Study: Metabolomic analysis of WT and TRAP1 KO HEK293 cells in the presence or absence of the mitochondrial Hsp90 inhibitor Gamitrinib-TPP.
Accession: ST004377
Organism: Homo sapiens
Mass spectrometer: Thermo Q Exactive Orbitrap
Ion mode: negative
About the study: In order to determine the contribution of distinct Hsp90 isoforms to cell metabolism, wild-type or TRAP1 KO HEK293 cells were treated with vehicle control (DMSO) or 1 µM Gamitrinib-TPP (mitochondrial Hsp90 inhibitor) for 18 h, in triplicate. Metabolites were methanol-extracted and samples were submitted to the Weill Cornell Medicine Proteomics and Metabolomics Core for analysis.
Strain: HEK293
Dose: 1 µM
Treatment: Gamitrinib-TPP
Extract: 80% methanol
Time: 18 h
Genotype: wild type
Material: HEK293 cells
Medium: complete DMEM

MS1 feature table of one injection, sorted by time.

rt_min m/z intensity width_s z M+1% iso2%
12.93 526.833 6.1e4 23 - - -
12.93 538.819 5.5e4 32 - - -
12.93 197.012 4.1e4 31 - - -
12.93 194.901 3.8e4 22 - - -
12.93 454.976 3.7e4 10 - - -
12.93 194.978 3.6e4 10 - - -
12.93 136.948 2.7e4 26 - - -
12.93 96.956 2.6e4 17 - - -
12.95 357.000 2.7e5 18 - - -
12.95 534.805 2.2e5 41 - - -
12.95 608.840 1.6e5 31 - - -
12.95 330.880 1.0e5 48 - - -
12.95 171.139 8.2e4 489 - - -
12.95 160.025 6.7e4 16 - - -
12.95 233.155 5.0e4 13 - - -
12.95 179.976 5.0e4 36 - - -
12.95 140.994 3.9e4 10 - - -
12.95 316.910 3.8e4 36 - - -
12.95 512.863 3.7e4 13 - - -
12.95 681.778 3.1e4 22 - - -
12.95 289.116 3.1e4 12 - - -
12.95 583.795 3.1e4 27 - - -
12.95 139.999 3.0e4 34 - - -
12.95 184.986 2.9e4 21 - - -
12.95 151.026 2.9e4 12 - - -
12.95 221.066 2.9e4 10 - - -
12.98 428.857 9.5e4 40 - - -
12.98 436.828 9.4e4 40 - - -
12.98 630.825 9.0e4 35 - - -
12.98 728.804 6.8e4 19 - - -
12.98 96.980 5.0e4 21 - - -
13.00 96.977 4.4e4 27 - - -
13.00 168.030 3.9e4 52 - - -
13.00 312.823 3.5e4 13 - - -
13.00 90.011 3.0e4 21 - - -
13.00 143.010 2.7e4 16 - - -
13.00 826.785 2.5e4 12 - - -
13.02 432.857 2.1e5 41 - - -
13.02 193.953 2.1e5 41 - - -
13.02 632.787 1.4e5 33 - - -
13.02 409.146 4.6e4 45 - - -
13.02 175.025 3.9e4 6 - - -
13.02 119.039 3.1e4 35 - - -
13.02 624.813 2.7e4 17 - - -
13.02 160.062 2.5e4 14 - - -
13.04 474.813 1.4e5 27 - - -
13.04 159.103 3.3e4 184 - - -
13.04 120.032 3.1e4 64 - - -
13.04 129.970 2.6e4 34 - - -
13.04 118.030 2.4e4 10 - - -
13.06 212.024 7.0e4 17 - - -
13.06 194.962 4.7e4 16 - - -
13.06 190.036 2.9e4 13 - - -
13.06 169.051 2.6e4 6 - - -
13.08 228.018 2.7e4 40 - - -
13.08 185.118 2.5e4 13 - - -
13.11 335.879 9.6e4 34 - - -
13.11 336.876 5.7e4 32 - - -
13.11 437.177 2.9e4 19 - - -
13.11 198.959 2.8e4 24 - - -
13.11 144.042 2.7e4 9 - - -
13.13 103.004 1.5e5 34 - - -
13.13 172.025 4.9e4 25 - - -
13.13 128.933 3.4e4 50 - - -
13.13 360.876 3.1e4 19 - - -
13.13 194.964 2.7e4 7 - - -
13.13 205.035 2.4e4 14 - - -
13.15 387.010 1.5e5 16 - - -
13.15 458.853 8.9e4 45 - - -
13.15 572.792 5.9e4 31 - - -
13.15 194.876 4.5e4 16 - - -
13.15 752.753 4.0e4 19 - - -
13.15 548.815 3.9e4 30 - - -
13.15 457.857 3.1e4 16 - - -
13.15 128.072 3.1e4 45 - - -
13.17 654.769 5.6e4 26 - - -
13.17 463.098 3.8e4 17 - - -
13.17 98.044 3.3e4 26 - - -
13.17 89.027 2.8e4 13 - - -
13.19 284.948 1.7e5 14 - - -
13.19 96.973 1.6e5 30 - - -
13.19 194.939 1.6e5 10 - - -
13.19 365.120 1.2e5 12 - - -
13.19 652.806 4.0e4 29 - - -
13.19 190.015 3.4e4 78 - - -
13.19 158.989 2.4e4 18 - - -
13.19 264.973 2.4e4 6 - - -
13.19 153.056 2.3e4 16 - - -
13.21 352.890 2.4e5 50 - - -
13.21 532.842 1.7e5 39 - - -
13.21 135.045 1.5e5 354 - - -
13.21 154.015 6.7e4 417 - - -
13.21 102.028 6.4e4 29 - - -
13.21 156.042 2.9e4 30 - - -
13.24 480.982 1.5e5 17 - - -
13.24 133.007 7.2e4 17 - - -
13.24 492.823 4.4e4 23 - - -
13.24 450.839 4.1e4 32 - - -
13.24 154.995 3.2e4 18 - - -
13.24 200.057 2.8e4 16 - - -
13.24 480.835 2.7e4 12 - - -
13.26 194.997 7.0e4 31 - - -
13.26 96.945 5.8e4 18 - - -
13.26 264.109 4.6e4 14 - - -
13.26 602.032 2.8e4 12 - - -
13.26 237.902 2.8e4 13 - - -
13.28 504.053 2.2e5 14 1 14 -
13.28 222.008 8.6e4 18 - - -
13.28 284.268 5.6e4 88 - - -
13.28 526.035 5.0e4 13 - - -
13.28 219.175 3.0e4 31 - - -
13.28 159.030 3.0e4 78 - - -
13.28 556.788 2.9e4 17 - - -
13.28 102.031 2.5e4 14 - - -
13.30 188.057 2.0e5 14 - - -
13.30 428.058 5.1e4 12 - - -
13.30 280.983 5.1e4 13 - - -
13.30 564.022 3.3e4 9 - - -
13.30 131.986 3.2e4 49 - - -
13.30 161.036 2.6e4 10 - - -
13.30 546.009 2.5e4 10 - - -
13.32 184.002 2.2e5 16 - - -
13.32 466.043 7.7e4 13 - - -
13.32 281.979 5.1e4 16 - - -
13.32 624.017 4.4e4 10 - - -
13.32 414.062 4.1e4 13 - - -
13.32 182.046 2.6e4 45 - - -
13.34 241.060 1.1e5 45 - - -
13.34 241.012 5.9e4 14 - - -
13.34 167.001 5.3e4 26 - - -
13.34 554.826 4.6e4 25 - - -
13.34 478.097 4.1e4 12 - - -
13.34 144.981 3.0e4 8 - - -
13.34 167.046 2.9e4 37 - - -
13.34 148.015 2.3e4 6 - - -
13.36 434.864 2.1e5 35 - - -
13.36 239.035 1.6e5 16 - - -
13.36 456.847 6.7e4 21 - - -
13.36 254.936 6.5e4 14 - - -
13.36 378.887 5.5e4 57 - - -
13.36 352.914 5.1e4 17 - - -
13.36 574.800 4.6e4 21 - - -
13.36 252.973 3.7e4 12 - - -
13.39 351.105 2.9e5 16 1 17 -
13.39 454.839 1.3e5 30 - - -
13.39 238.977 8.2e4 13 - - -
13.39 338.989 6.1e4 22 - - -
13.39 294.083 5.9e4 17 - - -
13.39 476.821 5.0e4 23 - - -
13.39 396.854 4.7e4 21 - - -
13.39 408.126 4.0e4 10 - - -
13.39 238.911 3.3e4 14 - - -
13.39 498.846 3.2e4 25 - - -
13.39 117.031 3.2e4 37 - - -
13.41 272.948 2.7e5 17 - - -
13.41 266.968 2.2e5 17 - - -
13.41 308.969 1.3e5 16 - - -
13.41 96.966 9.8e4 31 - - -
13.41 449.082 6.7e4 13 - - -
13.41 128.031 2.9e4 46 - - -
13.43 316.954 3.0e5 18 - - -
13.43 356.862 9.3e4 26 - - -
13.43 303.013 8.4e4 12 - - -
13.43 457.158 4.2e4 13 - - -
13.43 173.009 3.9e4 27 - - -
13.43 358.869 2.6e4 17 - - -
13.43 128.041 2.5e4 18 - - -
13.45 417.021 4.5e4 25 - - -
13.45 393.935 2.9e4 8 - - -
13.45 248.973 2.9e4 17 - - -
13.45 228.018 2.5e4 9 - - -
13.47 314.966 2.0e5 14 - - -
13.47 71.014 1.2e5 22 - - -
13.47 394.932 1.1e5 12 - - -
13.47 315.958 8.5e4 16 - - -
13.47 200.057 2.5e4 8 - - -
13.47 282.958 2.4e4 13 - - -
13.49 319.044 1.5e5 24 - - -
13.49 235.992 9.0e4 15 - - -
13.49 313.969 6.0e4 15 - - -
13.49 392.943 5.2e4 14 - - -
13.49 685.016 4.0e4 13 - - -
13.49 216.013 3.9e4 41 - - -
13.49 155.035 2.9e4 35 - - -
13.52 210.008 2.3e5 15 - - -
13.52 246.968 1.7e5 15 - - -
13.52 326.935 1.1e5 17 - - -
13.52 535.038 7.3e4 14 - - -
13.52 324.946 7.2e4 11 - - -
13.52 587.033 4.9e4 17 - - -
13.52 362.051 4.8e4 14 - - -
13.52 271.931 4.4e4 23 - - -
13.52 472.823 3.9e4 50 - - -
13.52 767.892 3.7e4 23 - - -
13.52 312.823 2.8e4 35 - - -
13.52 162.031 2.3e4 19 - - -
13.54 182.997 1.3e5 19 - - -
13.54 166.975 8.5e4 17 - - -
13.54 313.463 7.3e4 19 - - -
13.54 361.453 6.0e4 22 - - -
13.54 244.002 4.9e4 105 - - -
13.54 238.982 4.9e4 26 - - -
13.54 220.887 4.5e4 14 - - -
13.54 821.909 4.5e4 9 - - -
13.54 194.989 3.8e4 82 - - -
13.54 155.010 2.9e4 24 - - -
13.56 147.020 9.3e4 346 - - -
13.56 281.965 5.1e4 14 - - -
13.56 436.803 4.4e4 36 - - -
13.56 432.423 3.8e4 22 - - -
13.56 139.040 3.6e4 327 - - -
13.56 119.039 2.9e4 35 - - -
13.58 357.000 2.8e5 15 - - -
13.58 454.814 7.8e4 35 - - -
13.58 284.979 5.4e4 17 - - -
13.58 506.019 5.2e4 14 - - -
13.58 146.010 4.5e4 22 - - -
13.58 163.025 4.5e4 56 - - -
13.58 643.031 4.4e4 9 - - -
13.58 587.944 3.6e4 13 - - -
13.58 626.445 3.2e4 10 - - -
13.58 254.900 3.0e4 33 - - -
13.58 111.031 2.7e4 34 - - -
13.60 527.972 2.9e5 20 - - -
13.60 603.969 2.9e5 17 - - -
13.60 625.943 2.4e5 15 1 32 26
13.60 314.056 2.1e5 13 - - -
13.60 255.913 2.0e5 57 - - -
13.60 723.924 1.4e5 17 1 25 -
13.60 203.023 9.4e4 337 - - -
13.60 286.478 9.3e4 14 - - -
13.60 174.993 9.1e4 17 - - -
13.60 745.908 8.1e4 18 - - -
13.60 350.458 5.9e4 18 - - -
13.60 412.858 4.6e4 41 - - -
13.60 641.921 4.4e4 18 - - -
13.60 674.936 4.4e4 13 - - -
13.60 320.453 4.2e4 14 - - -
13.60 536.069 4.0e4 11 - - -
13.60 294.988 4.0e4 10 - - -
13.60 528.461 3.7e4 6 - - -
13.60 237.902 3.4e4 26 - - -
13.62 294.484 3.1e5 18 - - -
13.62 625.951 2.7e5 19 - - -
13.62 281.464 2.1e5 18 - - -
13.62 647.923 1.4e5 17 1 37 -
13.62 565.960 1.2e5 13 - - -
13.62 416.967 8.8e4 13 - - -
13.62 330.060 5.9e4 18 - - -
13.62 372.444 4.0e4 14 - - -
13.62 701.952 3.5e4 11 - - -
13.64 516.974 1.7e5 13 2 42 -
13.64 165.019 1.3e5 22 - - -
13.64 609.967 1.2e5 17 1 28 -
13.64 264.976 8.6e4 11 - - -
13.64 124.991 5.6e4 159 - - -
13.64 337.000 4.5e4 18 - - -
13.64 265.148 3.9e4 66 - - -
13.64 645.928 3.9e4 14 - - -
13.64 734.917 3.6e4 13 - - -
13.64 126.500 2.9e4 9 - - -
13.66 256.910 1.5e5 50 - - -
13.66 316.877 1.3e5 30 - - -
13.66 350.901 1.1e5 37 - - -
13.66 301.475 9.8e4 13 - - -
13.66 282.462 8.4e4 20 - - -
13.66 576.955 7.5e4 14 2 53 -
13.66 202.026 7.1e4 18 - - -
13.66 583.969 7.1e4 14 - - -
13.66 225.985 4.6e4 14 - - -
13.66 528.975 4.1e4 14 - - -
13.66 145.026 3.9e4 362 - - -
13.66 173.046 3.4e4 54 - - -
13.66 512.791 3.4e4 18 - - -
13.66 604.971 3.3e4 14 - - -
13.66 136.949 3.0e4 22 - - -
13.66 308.979 2.9e4 14 - - -
13.66 174.939 2.9e4 13 - - -
13.66 543.945 2.8e4 10 - - -
13.68 392.858 2.9e5 34 1 18 -
13.68 332.891 2.5e5 35 1 12 -
13.68 410.868 1.3e5 31 - - -
13.68 358.887 9.4e4 26 - - -
13.68 274.873 9.0e4 61 - - -
13.68 357.071 8.6e4 18 - - -
13.68 636.936 5.1e4 19 - - -
13.68 316.885 4.6e4 37 - - -
13.68 685.928 4.0e4 11 - - -
13.68 216.013 3.5e4 323 - - -
13.68 488.845 3.0e4 13 - - -
13.68 349.055 3.0e4 18 - - -
13.68 663.902 2.9e4 8 - - -
13.68 438.854 2.5e4 10 - - -
13.71 272.924 2.2e5 39 - - -
13.71 296.870 1.8e5 35 - - -
13.71 256.918 9.5e4 44 - - -
13.71 542.929 5.8e4 13 - - -
13.71 549.954 5.5e4 21 - - -
13.71 436.865 3.3e4 12 - - -
13.73 480.973 1.6e5 14 - - -
13.73 500.973 1.1e5 13 - - -
13.73 669.917 3.1e4 14 - - -
13.73 314.011 2.9e4 10 - - -
13.73 155.010 2.8e4 16 - - -
13.73 89.027 2.8e4 9 - - -
13.73 162.031 2.4e4 8 - - -
13.73 160.062 2.4e4 10 - - -
13.75 315.880 1.9e5 35 - - -
13.75 280.910 8.7e4 52 - - -
13.75 200.057 2.6e4 17 - - -
13.77 470.835 6.2e4 31 - - -
13.77 424.977 3.2e4 10 - - -
13.77 152.047 3.1e4 38 - - -
13.79 434.814 1.1e5 26 - - -
13.79 452.824 6.3e4 28 - - -
13.79 558.953 4.1e4 13 - - -
13.79 522.954 3.6e4 7 - - -
13.79 205.072 3.4e4 74 - - -
13.79 532.842 2.8e4 16 - - -
13.79 743.080 2.4e4 7 - - -
13.81 275.089 2.0e5 13 1 16 -
13.81 167.997 1.4e5 21 - - -
13.81 136.965 9.1e4 29 - - -
13.81 296.959 3.9e4 13 - - -
13.81 176.033 3.6e4 9 - - -
13.81 410.957 3.4e4 9 - - -
13.81 144.042 2.4e4 20 - - -
13.84 332.980 3.0e5 14 - - -
13.84 278.921 8.2e4 60 - - -
13.84 176.020 6.3e4 17 - - -
13.84 260.910 6.3e4 60 - - -
13.84 158.010 5.4e4 17 - - -
13.84 118.041 2.8e4 9 - - -
13.84 418.891 2.3e4 9 - - -
13.86 273.013 2.0e5 16 - - -
13.86 742.079 9.0e4 13 - - -
13.86 392.947 4.8e4 16 - - -
13.86 404.054 4.1e4 49 - - -
13.86 476.820 3.6e4 43 - - -
13.86 96.945 2.5e4 14 - - -
13.88 336.888 2.6e5 56 - - -
13.88 162.956 7.0e4 22 - - -
13.88 139.938 5.5e4 52 - - -
13.88 352.862 5.4e4 23 - - -
13.88 338.888 5.4e4 38 - - -
13.88 272.020 4.4e4 14 - - -
13.88 110.940 3.4e4 52 - - -
13.88 164.952 3.0e4 16 - - -
13.88 380.869 3.0e4 20 - - -
13.90 175.947 2.9e5 62 - - -
13.90 282.958 6.7e4 22 - - -
13.90 450.837 3.5e4 29 - - -
13.90 198.992 2.5e4 10 - - -
13.92 254.921 1.9e5 52 - - -
13.92 307.151 7.6e4 29 - - -
13.92 468.846 3.4e4 35 - - -
13.92 154.982 3.0e4 10 - - -
13.92 416.865 2.7e4 9 - - -
13.94 390.869 2.1e5 44 1 23 -
13.94 235.914 1.4e5 50 1 19 -
13.94 356.899 7.2e4 55 - - -
13.94 504.867 4.5e4 40 - - -
13.94 347.919 3.7e4 38 - - -
13.94 200.955 3.5e4 12 - - -
13.94 352.850 2.8e4 26 - - -
13.94 516.814 2.7e4 13 - - -
13.94 361.029 2.4e4 5 - - -
13.94 236.993 2.3e4 8 - - -
13.97 369.977 1.7e5 17 - - -
13.97 429.944 6.1e4 16 - - -
13.97 486.857 6.0e4 35 - - -
13.97 184.938 3.2e4 10 - - -
13.97 199.947 3.1e4 52 - - -
13.97 161.036 2.5e4 24 - - -
13.97 160.062 2.5e4 10 - - -
13.97 124.052 2.4e4 17 - - -
13.99 253.924 2.9e5 54 1 26 -
13.99 408.879 2.5e5 42 1 20 -
13.99 426.890 2.0e5 40 1 24 -
13.99 176.944 1.9e5 59 - - -
13.99 270.935 1.6e5 50 - - -
13.99 313.891 1.4e5 48 - - -
13.99 349.978 1.1e5 16 - - -
13.99 269.942 1.0e5 59 - - -
13.99 294.881 9.9e4 43 - - -
13.99 372.858 9.4e4 33 - - -
13.99 236.911 9.3e4 39 - - -
13.99 314.888 8.4e4 25 - - -
13.99 195.992 4.6e4 20 - - -
13.99 138.988 2.4e4 8 - - -
14.01 202.072 1.2e5 21 - - -
14.01 176.951 8.7e4 59 - - -
14.01 427.955 4.8e4 13 - - -
14.01 158.989 3.0e4 75 - - -
14.01 160.025 2.8e4 20 - - -
14.01 164.957 2.8e4 16 - - -
14.03 338.067 2.8e5 13 - - -
14.03 293.982 3.7e4 7 - - -
14.03 156.013 2.7e4 20 - - -
14.03 139.999 2.5e4 16 - - -
